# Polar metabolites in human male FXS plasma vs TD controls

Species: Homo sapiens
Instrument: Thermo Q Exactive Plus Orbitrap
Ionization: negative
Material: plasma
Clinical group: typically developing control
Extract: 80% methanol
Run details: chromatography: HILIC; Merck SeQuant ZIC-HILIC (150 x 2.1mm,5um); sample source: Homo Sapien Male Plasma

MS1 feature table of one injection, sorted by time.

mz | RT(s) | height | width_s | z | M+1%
154.086 | 139 | 1.0e5 | 11 | - | -
99.044 | 139 | 8.9e4 | 9 | - | -
126.055 | 139 | 8.1e4 | 9 | - | -
165.066 | 139 | 7.9e4 | 6 | - | -
278.116 | 139 | 7.3e4 | 6 | - | -
391.286 | 139 | 8.3e5 | 11 | 1 | 27
391.226 | 139 | 2.6e5 | 18 | - | -
488.193 | 139 | 1.8e5 | 10 | - | -
329.176 | 139 | 1.5e5 | 16 | - | -
263.129 | 139 | 1.0e5 | 10 | - | -
517.302 | 139 | 1.0e5 | 13 | - | -
270.992 | 139 | 8.0e4 | 10 | - | -
141.091 | 140 | 2.8e5 | 17 | - | -
285.207 | 140 | 2.6e5 | 7 | - | -
229.036 | 140 | 2.5e5 | 10 | - | -
142.099 | 140 | 1.9e5 | 6 | - | -
331.192 | 140 | 1.6e5 | 10 | - | -
262.620 | 140 | 1.4e5 | 7 | - | -
234.109 | 140 | 1.2e5 | 3 | - | -
415.140 | 140 | 1.1e5 | 9 | 1 | 40
169.051 | 140 | 8.9e4 | 6 | - | -
230.997 | 140 | 7.9e5 | 10 | 1 | 8
235.025 | 140 | 2.2e5 | 10 | - | -
415.226 | 140 | 1.4e5 | 17 | - | -
243.171 | 140 | 1.1e5 | 9 | - | -
350.151 | 140 | 7.4e4 | 7 | - | -
509.276 | 140 | 7.3e4 | 11 | - | -
207.012 | 142 | 3.9e5 | 9 | - | -
515.287 | 142 | 2.2e5 | 10 | 1 | 26
174.022 | 142 | 2.1e5 | 24 | - | -
243.033 | 142 | 2.0e5 | 7 | - | -
514.285 | 142 | 1.8e5 | 9 | - | -
848.598 | 142 | 1.1e5 | 7 | - | -
156.066 | 142 | 1.1e5 | 6 | - | -
277.129 | 142 | 9.6e4 | 10 | - | -
387.167 | 142 | 9.2e4 | 9 | - | -
241.108 | 142 | 8.9e4 | 9 | - | -
269.151 | 142 | 8.5e4 | 7 | - | -
425.231 | 142 | 2.7e5 | 11 | 1 | 19
289.039 | 142 | 2.0e5 | 9 | - | -
238.128 | 142 | 1.7e5 | 17 | - | -
333.092 | 142 | 1.5e5 | 7 | - | -
447.130 | 142 | 1.2e5 | 10 | - | -
441.213 | 142 | 8.2e4 | 9 | - | -
455.193 | 142 | 7.4e4 | 7 | - | -
138.055 | 143 | 6.1e5 | 9 | - | -
187.133 | 143 | 3.0e5 | 13 | - | -
232.059 | 143 | 2.3e5 | 7 | - | -
215.092 | 143 | 2.2e5 | 9 | - | -
528.265 | 143 | 2.1e5 | 7 | 1 | 49
192.963 | 143 | 1.7e5 | 7 | - | -
195.066 | 143 | 1.5e5 | 9 | - | -
176.986 | 143 | 1.4e5 | 6 | - | -
265.120 | 143 | 9.5e4 | 7 | - | -
166.017 | 143 | 9.0e4 | 9 | - | -
261.008 | 143 | 8.9e4 | 10 | - | -
228.160 | 143 | 8.7e4 | 4 | - | -
872.602 | 143 | 8.3e4 | 6 | - | -
164.071 | 143 | 7.7e4 | 9 | - | -
233.047 | 143 | 1.6e5 | 7 | - | -
611.381 | 143 | 8.2e4 | 7 | - | -
257.151 | 143 | 7.3e4 | 6 | - | -
207.066 | 144 | 4.4e5 | 7 | - | -
133.057 | 144 | 4.2e5 | 6 | - | -
283.192 | 144 | 2.6e5 | 6 | - | -
439.161 | 144 | 2.3e5 | 6 | 1 | 21
327.218 | 144 | 1.5e5 | 9 | - | -
199.097 | 144 | 1.5e5 | 10 | - | -
301.121 | 144 | 1.2e5 | 10 | - | -
243.124 | 144 | 1.1e5 | 4 | - | -
166.050 | 144 | 1.1e5 | 10 | - | -
209.082 | 144 | 1.0e5 | 6 | - | -
313.120 | 144 | 8.2e4 | 11 | - | -
329.161 | 144 | 8.2e4 | 6 | - | -
181.050 | 144 | 8.0e4 | 7 | - | -
279.127 | 144 | 7.7e4 | 4 | - | -
227.092 | 144 | 7.3e4 | 7 | - | -
349.202 | 145 | 3.6e5 | 5 | - | -
431.230 | 145 | 3.0e5 | 6 | 1 | 22
411.203 | 145 | 2.2e5 | 7 | 1 | 21
223.134 | 145 | 2.1e5 | 6 | - | -
315.181 | 145 | 1.7e5 | 4 | - | -
259.119 | 145 | 1.1e5 | 16 | - | -
489.270 | 145 | 1.0e5 | 6 | - | -
302.661 | 145 | 1.0e5 | 6 | - | -
474.177 | 145 | 1.0e5 | 7 | - | -
526.166 | 145 | 1.0e5 | 6 | - | -
331.176 | 145 | 9.4e4 | 6 | - | -
445.209 | 145 | 8.3e4 | 7 | - | -
549.199 | 145 | 7.6e4 | 6 | - | -
269.176 | 145 | 7.5e4 | 8 | - | -
325.202 | 145 | 7.1e4 | 11 | - | -
271.192 | 145 | 7.0e4 | 7 | - | -
300.182 | 145 | 7.0e4 | 4 | - | -
397.169 | 145 | 6.9e4 | 7 | - | -
378.242 | 146 | 8.0e5 | 6 | 1 | 19
464.302 | 146 | 6.6e5 | 5 | 1 | 33
511.292 | 146 | 3.1e5 | 6 | 1 | 27
236.093 | 146 | 2.8e5 | 5 | - | -
202.108 | 146 | 1.8e5 | 6 | - | -
